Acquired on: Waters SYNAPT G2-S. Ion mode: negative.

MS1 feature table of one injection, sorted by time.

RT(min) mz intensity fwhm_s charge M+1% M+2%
11.26 976.583 7.5e2 6 1 61 -
11.26 382.237 6.7e2 13 - - -
11.26 840.539 6.6e2 11 - - -
11.26 1026.792 6.6e2 4 - - -
11.26 844.566 6.4e2 9 - - -
11.26 826.482 6.2e2 4 - - -
11.26 835.518 5.9e2 7 - - -
11.26 860.549 5.7e2 4 - - -
11.26 890.556 5.7e2 7 - - -
11.26 789.510 5.5e2 11 - - -
11.26 842.489 5.3e2 8 - - -
11.26 824.540 5.3e2 16 - - -
11.26 387.209 5.0e2 9 - - -
11.26 805.520 4.9e2 10 - - -
11.26 698.364 4.8e2 8 - - -
11.26 815.482 4.8e2 24 - - -
11.26 858.476 4.7e2 15 - - -
11.26 844.494 4.6e2 9 - - -
11.26 550.314 4.2e2 11 - - -
11.26 820.510 4.1e2 17 - - -
11.28 489.277 3.3e3 29 - - -
11.28 839.486 3.1e3 7 1 46 17
11.28 763.507 1.7e3 27 1 40 -
11.28 815.527 1.2e3 15 - - -
11.28 842.552 1.0e3 13 1 50 -
11.28 948.557 1.0e3 24 - - -
11.28 718.479 9.9e2 15 - - -
11.28 526.292 9.6e2 15 - - -
11.28 814.521 9.5e2 14 - - -
11.28 800.541 7.6e2 6 1 64 -
11.28 562.338 7.3e2 9 - - -
11.28 988.666 6.7e2 9 1 62 -
11.28 688.381 6.6e2 6 - - -
11.28 906.550 6.4e2 7 - - -
11.28 746.426 5.8e2 8 - - -
11.28 785.497 4.9e2 10 - - -
11.28 828.502 4.8e2 14 - - -
11.28 901.557 4.4e2 21 - - -
11.28 870.541 4.2e2 18 - - -
11.28 536.369 4.1e2 7 - - -
